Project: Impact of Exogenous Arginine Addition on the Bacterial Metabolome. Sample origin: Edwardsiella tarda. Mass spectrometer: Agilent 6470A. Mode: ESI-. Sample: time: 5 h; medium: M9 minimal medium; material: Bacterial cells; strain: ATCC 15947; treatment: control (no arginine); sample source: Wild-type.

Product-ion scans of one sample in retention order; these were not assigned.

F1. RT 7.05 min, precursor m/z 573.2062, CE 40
peak_mz    Int.
=====================
553.0046   8
532.9930   7
513.0062   8
505.2211   21
501.5346   5
492.9786   6
472.9926   6
441.4125   6
437.2311   71
428.9780   12
426.9763   6
404.9750   8
386.9866   6
376.9821   8
362.9887   6
290.9867   6
269.2119   100
267.2329   7
251.1996   12
189.1110   6
185.0209   6
174.9545   6
167.0098   9
164.9264   13
155.1069   10
112.9841   10
78.9577    19
68.9944    7

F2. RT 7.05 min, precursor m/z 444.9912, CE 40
peak_mz    Int.
=====================
424.9863   100
404.9846   100
384.9891   69
378.9788   27
376.9858   37
364.9793   89
344.9914   19
314.9888   25
300.9916   24
290.9879   41
288.9922   31
240.9883   23
240.9298   28
206.0408   15
155.8294   17
112.9843   31
104.9526   69

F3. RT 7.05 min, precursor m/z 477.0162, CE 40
peak_mz    Int.
=====================
457.0082   29
436.9941   31
416.9892   38
396.9925   19
387.0055   12
376.9857   37
356.9939   14
352.9874   10
341.1331   13
340.9848   11
326.9860   15
302.9865   17
290.9854   12
274.0552   10
256.2073   13
254.0258   10
242.9362   10
240.9910   12
218.2499   100
190.9922   10
152.9928   9
57.9643    8

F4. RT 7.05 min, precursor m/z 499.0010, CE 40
peak_mz    Int.
=====================
478.9904   85
459.0003   94
438.9861   79
418.9889   55
352.9831   53
350.9853   62
334.9915   34
314.9861   60
310.9909   43
290.9858   41
267.8545   32
267.2319   36
226.9653   31
218.2430   100
218.2011   37
158.9771   58
154.9906   26
68.9945    26

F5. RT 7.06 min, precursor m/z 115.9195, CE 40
peak_mz    Int.
=====================
115.9196   100
100.9247   1
99.9245    40

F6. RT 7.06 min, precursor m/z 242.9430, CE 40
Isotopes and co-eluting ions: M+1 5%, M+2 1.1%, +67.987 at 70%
peak_mz    Int.
=====================
222.9999   1
218.2100   7
202.9924   2
194.9877   2
175.0022   1
174.9551   100
160.9761   3
146.9600   82
130.9653   1
128.9951   2
118.9650   19
116.9946   1
102.9700   2

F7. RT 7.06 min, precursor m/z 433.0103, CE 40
peak_mz    Int.
=====================
433.0073   55
416.9807   8
412.9862   20
392.9868   15
372.9914   15
364.9847   10
352.9814   19
332.9982   6
328.9870   6
326.9869   5
324.9898   4
306.9799   4
302.9874   7
285.0075   6
284.9736   100
284.9387   7
268.9424   27
266.9609   6
240.9893   7
218.1830   32
218.1570   8
184.0661   3
154.1538   3
92.9949    4
78.9582    4
63.0317    3

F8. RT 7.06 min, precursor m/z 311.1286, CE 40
peak_mz    Int.
=====================
311.1288   20
293.2113   4
290.9825   8
271.0002   3
267.1967   3
250.9939   2
242.9427   8
240.9884   2
223.2060   5
222.9988   1
175.9586   3
174.9551   100
173.0599   3
160.9759   2
147.0805   2
147.0441   1
146.9600   58
118.9648   9
116.9267   1
107.0488   9

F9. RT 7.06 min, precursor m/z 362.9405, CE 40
peak_mz    Int.
=====================
343.9889   8
342.9878   44
323.9883   8
322.9911   67
314.9867   15
302.9841   77
282.9998   7
276.9909   12
272.9952   8
266.9856   11
262.9924   12
256.9841   9
252.9893   10
238.9960   8
228.9894   9
226.9896   11
226.9659   39
158.9774   100
130.9927   12
130.9825   64
114.9870   18
71.9714    10
68.9944    8

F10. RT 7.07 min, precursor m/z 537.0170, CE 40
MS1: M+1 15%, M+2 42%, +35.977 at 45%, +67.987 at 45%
peak_mz    Int.
=====================
516.9886   45
496.9961   58
476.9933   57
456.9882   50
433.0043   36
413.1075   35
413.0045   60
392.9956   53
386.9888   38
377.0206   28
372.9886   57
352.9842   100
320.9991   37
309.7012   31
302.9866   38
233.2378   26
224.9947   34
112.9845   53
88.0806    24
78.9578    76
68.9944    39
63.9219    25

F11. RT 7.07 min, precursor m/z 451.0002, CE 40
peak_mz    Int.
=====================
450.9936   9
430.9897   4
410.9905   3
390.9789   5
370.9926   2
362.9882   1
350.9872   1
346.9941   1
342.9783   1
341.9894   1
340.9826   1
330.9859   1
314.9862   2
302.9845   1
284.9748   3
284.2675   1
283.2638   100
282.2495   1
281.7336   1
278.9841   2
266.9854   1
253.2162   3
185.0209   3
167.0098   2
152.9941   1
110.9839   2
110.9749   1
78.9577    5

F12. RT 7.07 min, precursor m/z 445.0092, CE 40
peak_mz    Int.
=====================
424.9937   42
412.2610   8
404.9908   35
384.9939   26
364.9837   32
340.9815   10
336.9903   10
296.9975   8
290.9865   19
288.9879   9
280.9807   10
276.9890   10
275.2126   10
268.9858   10
252.9869   10
240.9301   14
217.9627   100
197.0016   10
108.9893   9
104.9524   26
68.9945    10

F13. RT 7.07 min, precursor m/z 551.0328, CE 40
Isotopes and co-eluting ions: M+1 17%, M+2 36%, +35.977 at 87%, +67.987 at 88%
peak_mz    Int.
=====================
530.9990   100
510.9994   80
491.0059   39
470.9991   52
450.9838   49
430.9919   42
407.0084   59
387.0012   67
376.9858   39
367.0007   63
354.9856   35
352.9832   36
346.9921   94
342.9879   33
340.9837   38
326.9867   88
279.1572   70
123.1149   30
78.9577    39

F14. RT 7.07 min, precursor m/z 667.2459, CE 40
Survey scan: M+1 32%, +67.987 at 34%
peak_mz    Int.
=====================
531.2668   27
531.1905   5
529.1556   5
463.2833   49
434.7361   6
409.2421   5
351.7912   5
296.2685   5
295.2640   100
242.2238   5
219.7479   21
167.0104   16
151.0652   4
112.9843   24
110.9842   6
78.9579    13
51.0211    5

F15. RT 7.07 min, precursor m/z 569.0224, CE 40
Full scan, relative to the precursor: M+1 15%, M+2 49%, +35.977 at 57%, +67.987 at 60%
peak_mz    Int.
=====================
549.0104   18
528.9988   13
508.9949   18
488.9917   19
425.0062   18
420.9602   13
404.9983   20
384.9903   30
364.9806   62
360.9954   13
314.9858   26
264.1453   13
219.0704   100
210.9542   12
161.9874   11
97.0856    11

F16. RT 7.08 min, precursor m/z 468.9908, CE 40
peak_mz    Int.
=====================
468.9900   84
448.9928   50
437.3372   22
428.9867   50
408.9836   26
388.9883   38
368.9867   15
362.9839   16
360.9917   12
352.9823   17
348.9904   18
342.9818   21
314.9863   14
305.0032   17
302.9855   18
301.2383   17
284.9947   16
276.9902   12
271.2272   100
270.2145   13
269.2141   15
266.9856   20
264.9903   31
218.0574   93
218.0303   38
140.9955   11
112.9844   36
78.9577    18

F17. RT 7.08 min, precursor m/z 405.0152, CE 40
peak_mz    Int.
=====================
402.7875   10
384.9906   59
364.9787   76
344.9890   31
324.9904   30
318.9803   18
314.9894   10
290.9832   13
278.9862   17
276.9893   13
268.8691   35
260.9957   17
240.9895   39
218.2251   100
216.9910   8
200.8803   39
172.8848   24
165.0121   9
68.9948    12

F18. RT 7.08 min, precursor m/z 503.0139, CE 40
peak_mz    Int.
=====================
482.9961   12
462.9977   10
442.9775   7
435.2586   26
435.2133   44
423.0012   5
414.9811   5
402.9988   6
389.8372   4
376.9812   4
362.9846   4
338.9877   5
318.9849   4
299.9261   4
276.9859   4
267.2327   91
267.1964   100
240.9872   6
185.0198   4
167.0106   14
110.9836   9
78.9577    18
68.9947    4

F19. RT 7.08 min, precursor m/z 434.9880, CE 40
peak_mz    Int.
=====================
414.9793   2
394.9762   1
374.9882   2
328.9840   1
311.9752   2
286.9690   3
284.9745   1
268.2367   2
268.2001   2
267.3028   1
267.2328   90
267.1966   100
223.2056   3
218.1887   4
185.0209   5
167.0103   14
127.1113   2
125.0959   2
110.9839   11
78.9577    14

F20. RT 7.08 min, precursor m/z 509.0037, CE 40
peak_mz    Int.
=====================
508.9993   82
488.9794   14
468.9935   27
448.9921   29
428.9886   15
408.9897   21
404.9779   11
388.9858   15
352.9831   19
347.9211   11
340.9919   13
325.0758   13
314.9875   14
304.9133   49
289.2673   12
284.9745   14
283.2632   19
270.3138   11
270.2145   14
269.2130   25
265.2477   12
218.8356   100
174.9548   51
152.9935   12
146.9598   25
115.1370   13
78.9578    18
65.9360    11

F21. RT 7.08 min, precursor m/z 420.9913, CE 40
peak_mz    Int.
=====================
420.9918   12
400.9848   7
380.9842   6
360.9936   4
353.1827   2
352.9813   3
352.8553   2
340.9858   5
314.9869   4
290.9879   3
285.1292   2
284.9308   4
266.9843   2
264.9886   4
254.2190   2
253.2168   100
224.8504   2
224.8276   2
218.8351   3
216.9433   4
185.0211   3
167.0102   3
152.9946   50
148.9563   8
110.9837   5
102.9469   2
96.9681    2
78.9577    42

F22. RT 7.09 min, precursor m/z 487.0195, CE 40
peak_mz    Int.
=====================
466.9964   82
446.9992   57
427.4185   29
426.9893   100
406.9875   52
376.9859   35
366.9817   32
358.9924   35
342.9936   30
338.9853   32
326.9902   32
322.9922   52
316.9827   36
314.9837   35
302.9851   74
268.7486   28
78.9576    25
68.9947    31
64.9893    26
64.8892    25

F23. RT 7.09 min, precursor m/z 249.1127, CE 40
peak_mz    Int.
=====================
249.1127   40
234.0898   3
228.9873   2
180.9720   3
113.0078   1
112.9844   100

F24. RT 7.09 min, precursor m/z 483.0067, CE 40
peak_mz    Int.
=====================
462.9933   54
442.9870   58
422.9937   44
402.9842   58
382.9920   26
379.2572   18
362.9870   32
356.9835   20
354.9922   19
338.9858   22
326.9852   27
315.2535   100
311.3783   18
290.9871   49
279.1581   49
92.9942    26
78.9580    37
68.9945    28

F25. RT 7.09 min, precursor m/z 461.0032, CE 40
peak_mz    Int.
=====================
440.9912   100
420.9939   80
418.1821   25
400.9903   72
380.9807   71
352.9854   69
314.9883   39
312.9916   30
276.9900   24
272.9962   24
264.9907   49
97.1053    21
65.9641    21

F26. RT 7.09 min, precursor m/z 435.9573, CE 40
peak_mz    Int.
=====================
435.9524   3
311.9736   5
269.2120   12
268.2367   16
268.2006   16
267.3034   1
267.2335   100
267.1972   78
267.1667   1
267.1452   2
251.2022   1
223.2067   2
219.0101   4
185.0210   6
167.0104   11
152.9952   1
127.1112   2
110.9839   12
78.9577    15

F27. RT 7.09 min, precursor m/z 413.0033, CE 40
peak_mz    Int.
=====================
392.9889   100
372.9871   79
352.9830   93
332.9940   24
312.9896   20
306.9817   29
302.9854   27
292.9826   12
278.9857   23
276.9888   21
264.9898   27
256.9840   14
240.9880   19
225.0579   13
218.1535   84
218.1271   51
192.9895   20
109.0886   12
108.1185   11

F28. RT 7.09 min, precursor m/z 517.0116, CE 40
peak_mz    Int.
=====================
496.9904   13
476.9928   26
456.9905   17
436.9846   12
390.9814   9
388.9895   11
352.9828   16
348.9911   9
302.9862   8
281.2469   17
281.2128   14
239.1282   8
217.7729   100
217.7483   11
133.9967   7
54.9109    7

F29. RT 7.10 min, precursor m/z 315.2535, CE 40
peak_mz    Int.
=====================
315.2540   100
294.9820   22
274.9933   7
266.9841   16
264.9887   4
254.9861   6
246.9984   7
228.9890   12
226.9908   4
216.9890   4
214.9934   3
205.8588   4
187.0005   4
178.9917   4
178.9480   9
164.1182   3
150.9530   4
116.9940   4
112.9846   5
110.9744   23
91.0207    4
74.9891    3

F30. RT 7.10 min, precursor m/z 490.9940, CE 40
peak_mz    Int.
=====================
490.9929   100
470.9983   51
450.9904   32
430.9831   27
423.2542   16
410.9940   30
390.9917   21
366.9805   29
364.9839   47
362.9908   19
343.2578   14
324.9938   16
314.9864   32
266.9873   24
230.0768   14
222.2232   48
152.9932   15
94.8991    13
84.0487    12
78.9579    27
64.9146    13

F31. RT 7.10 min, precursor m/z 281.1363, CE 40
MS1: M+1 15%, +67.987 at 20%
peak_mz    Int.
=====================
281.1404   25
260.9976   14
259.2158   2
252.9887   4
241.0123   3
240.9885   29
237.1283   5
232.9833   7
221.0034   4
214.1516   6
213.1489   100
213.1257   3
212.9948   3
204.9884   5
194.9874   2
190.9899   2
176.9965   2
173.0019   3
166.9914   2
153.1271   7
116.9947   4
108.9892   5
102.9554   3
96.9587    8
59.0126    69

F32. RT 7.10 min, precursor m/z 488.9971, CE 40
peak_mz    Int.
=====================
468.9981   50
448.9985   48
428.9892   49
421.2382   60
408.9893   43
402.9808   19
388.9870   29
352.8537   24
314.9857   24
306.9798   16
284.9329   39
275.7226   15
253.2169   100
249.2975   18
227.8447   14
218.8905   35
218.8645   85
216.9418   18
152.9948   19
148.9558   57
143.9539   16
78.9578    32

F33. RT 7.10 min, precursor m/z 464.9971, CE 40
peak_mz    Int.
=====================
464.9910   2
298.9895   1
297.2701   11
296.2672   100
296.1861   1
295.2637   25
284.9736   1
269.2109   3
268.2358   1
268.1988   1
267.2321   6
267.1960   5
185.0214   3
168.0140   2
167.0102   9
110.9840   9
78.9577    16
74.0651    1

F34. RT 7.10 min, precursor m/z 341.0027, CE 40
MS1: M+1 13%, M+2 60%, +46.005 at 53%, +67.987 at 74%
peak_mz    Int.
=====================
320.9949   42
312.0803   11
309.0704   11
300.9880   59
290.9858   23
289.7865   12
280.9854   33
272.9951   26
257.0045   12
254.9856   41
252.9894   42
236.9944   18
221.2593   10
218.2566   100
216.9882   35
204.9877   10
204.9017   16
183.0110   37
97.8653    12
96.9587    38

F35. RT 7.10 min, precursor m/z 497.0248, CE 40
peak_mz    Int.
=====================
476.9915   56
456.9824   33
436.9892   40
433.0121   61
416.9839   36
408.9969   21
396.9864   28
390.9814   30
376.9880   39
340.9823   27
332.9949   18
292.9337   19
288.9905   25
284.9746   63
269.2115   100
263.7315   17
159.0485   20
152.9945   25
68.9947    19

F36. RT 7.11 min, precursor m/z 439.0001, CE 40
peak_mz    Int.
=====================
418.9815   9
398.9955   15
378.9836   16
358.9900   7
352.9832   6
350.9865   8
338.9868   9
330.9821   4
316.2726   3
302.9883   5
271.2181   25
270.2152   100
269.2115   37
264.9876   4
252.2045   11
167.0106   5
158.0900   3
156.1096   6
155.1068   4
110.9839   6
78.9578    14

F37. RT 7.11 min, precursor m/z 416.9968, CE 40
peak_mz    Int.
=====================
396.9868   100
376.9805   93
356.9818   62
336.9903   35
328.9837   36
326.9871   24
290.9866   66
288.9901   21
283.1945   15
281.1374   47
272.9968   22
268.9460   20
266.9876   19
264.9912   18
252.9899   23
248.9951   16
240.9888   28
228.9906   27
213.1495   41
78.0739    15
68.9945    15
59.0127    28

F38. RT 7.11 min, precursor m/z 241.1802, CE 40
peak_mz    Int.
=====================
241.1803   100
225.0258   4
221.0042   5
220.9833   16
219.2582   19
200.9966   5
198.0672   4
197.1896   4
197.1554   3
192.9890   6
160.1761   2
154.9915   12
137.0011   4
110.9742   13
104.9525   27

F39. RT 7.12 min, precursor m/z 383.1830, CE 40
peak_mz    Int.
=====================
383.1840   56
362.9910   22
342.9840   13
334.9927   7
322.9916   18
316.9834   7
315.2541   11
315.1960   100
314.9865   17
302.9869   17
271.8792   4
266.9857   16
258.9991   5
256.9810   4
238.9914   5
219.0360   26
219.0099   10
215.1643   14
178.9631   10
178.9472   10
171.9743   4
150.9521   5
110.9821   5
110.9746   24
99.9247    4
61.9191    5
59.0125    12

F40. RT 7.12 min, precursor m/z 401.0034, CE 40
peak_mz    Int.
=====================
380.9795   60
360.9902   52
340.9799   78
333.2078   14
320.9958   13
314.9857   11
312.9929   11
300.9900   15
296.9983   12
294.9775   10
292.9840   10
290.9861   29
276.9914   14
266.9863   17
264.9882   12
264.8569   11
217.9953   100
116.9947   13
112.9846   32
78.9580    10
61.9872    12

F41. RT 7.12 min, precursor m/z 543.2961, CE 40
peak_mz    Int.
=====================
543.2968   91
523.0028   7
502.9980   6
482.9880   8
462.9884   5
442.9893   6
438.0531   5
414.9815   7
376.9870   6
358.9895   5
354.9874   5
326.9868   9
291.1616   9
256.9818   5
224.2420   5
221.1179   100
220.0958   5
219.0526   38
203.1076   5
177.1281   10
152.9946   5
149.0958   8
87.0442    4
82.9640    4
59.0127    32

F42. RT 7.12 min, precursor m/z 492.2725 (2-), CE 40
peak_mz    Int.
=====================
902.6275   13
492.2726   100
472.9920   18
452.9827   25
432.9890   22
424.2523   14
412.9859   16
392.9875   11
344.9397   78
329.8414   14
295.2615   20
295.2276   29
267.2328   82
240.0682   12
227.2014   75
225.6972   13
224.8536   18
224.8319   15
218.3392   11
218.2949   48
218.2552   22
152.9946   46
140.0098   14
132.9338   12
112.9840   13
106.3480   11
78.9577    27

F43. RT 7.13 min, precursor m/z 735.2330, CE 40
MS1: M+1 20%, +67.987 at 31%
peak_mz    Int.
=====================
632.0723   8
587.5647   9
547.6401   8
531.2678   62
463.2849   32
415.3302   8
297.1604   9
295.2635   100
218.1105   71
180.9730   8
167.0104   19
131.9429   7
112.9842   52
110.9842   12
78.9579    12

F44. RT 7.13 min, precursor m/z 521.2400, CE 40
peak_mz    Int.
=====================
521.2405   10
500.9990   1
481.0064   3
463.2849   8
460.9954   3
453.2241   3
440.9884   2
420.9785   2
400.9833   2
396.9826   2
384.9872   2
326.9854   2
316.9487   10
298.9902   2
295.2639   26
267.1973   7
248.9601   36
248.9324   2
185.0216   2
180.9723   10
167.0102   5
112.9843   100
110.9837   5
78.9579    7
64.9744    2

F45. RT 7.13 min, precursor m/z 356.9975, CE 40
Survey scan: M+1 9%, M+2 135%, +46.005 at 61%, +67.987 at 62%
peak_mz    Int.
=====================
336.9883   69
316.9806   100
303.7038   15
296.9938   39
290.9862   43
288.9872   21
276.9888   38
268.9836   19
266.9863   52
240.9886   25
221.9473   17
220.0836   47
220.0576   36
192.9887   14
140.9939   15
78.9574    16
67.9533    13

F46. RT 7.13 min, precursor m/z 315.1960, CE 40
peak_mz    Int.
=====================
315.1964   100
294.9757   18
283.1102   4
281.1183   3
274.9930   6
268.8688   4
266.9857   22
254.9862   5
228.9883   9
226.9921   5
217.9004   25
217.8736   15
216.9905   3
207.1470   3
178.9920   4
178.9478   10
150.9528   5
116.9942   4
110.9743   25
91.0210    12
78.9576    3
74.9896    4
59.0696    3
56.0313    3

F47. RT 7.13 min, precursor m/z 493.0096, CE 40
peak_mz    Int.
=====================
472.9952   24
452.9854   19
432.9916   23
412.9863   14
392.9780   18
364.9827   16
344.9402   100
329.3006   10
326.9819   10
314.9865   10
311.9113   7
295.2653   11
295.2275   20
276.9878   10
270.9224   18
267.2322   56
227.2011   43
218.2656   18
218.2233   9
165.1373   7
152.9949   52
112.9840   8
78.9578    44
66.0673    8

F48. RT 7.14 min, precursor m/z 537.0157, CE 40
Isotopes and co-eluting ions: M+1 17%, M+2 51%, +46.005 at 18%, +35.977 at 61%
peak_mz    Int.
=====================
517.0013   51
496.9966   47
476.9889   52
436.9829   34
413.0019   43
390.9773   33
372.9905   36
352.9837   76
350.9839   32
302.9876   44
238.8140   31
199.0869   27
112.9844   100
86.0501    26
78.9579    67

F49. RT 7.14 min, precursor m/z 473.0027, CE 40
peak_mz    Int.
=====================
452.9923   100
432.9922   79
412.9877   43
392.9789   76
389.0107   28
368.7365   24
364.9825   46
348.9907   46
326.9826   28
292.9769   25
268.8676   33
226.8027   25
200.8799   77
141.0231   26
78.9575    22

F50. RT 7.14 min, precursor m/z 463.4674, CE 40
peak_mz    Int.
=====================
296.2671   5
295.2641   100
218.1531   2
185.0213   2
167.0104   10
110.9839   8
78.9578    10

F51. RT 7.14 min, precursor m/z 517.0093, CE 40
peak_mz    Int.
=====================
517.0036   43
496.9872   21
476.9838   17
457.3289   8
457.0054   11
436.9890   20
392.9921   13
390.9881   9
386.9926   8
372.9876   13
352.9839   15
290.9838   11
270.2160   10
218.2386   100
211.7844   11
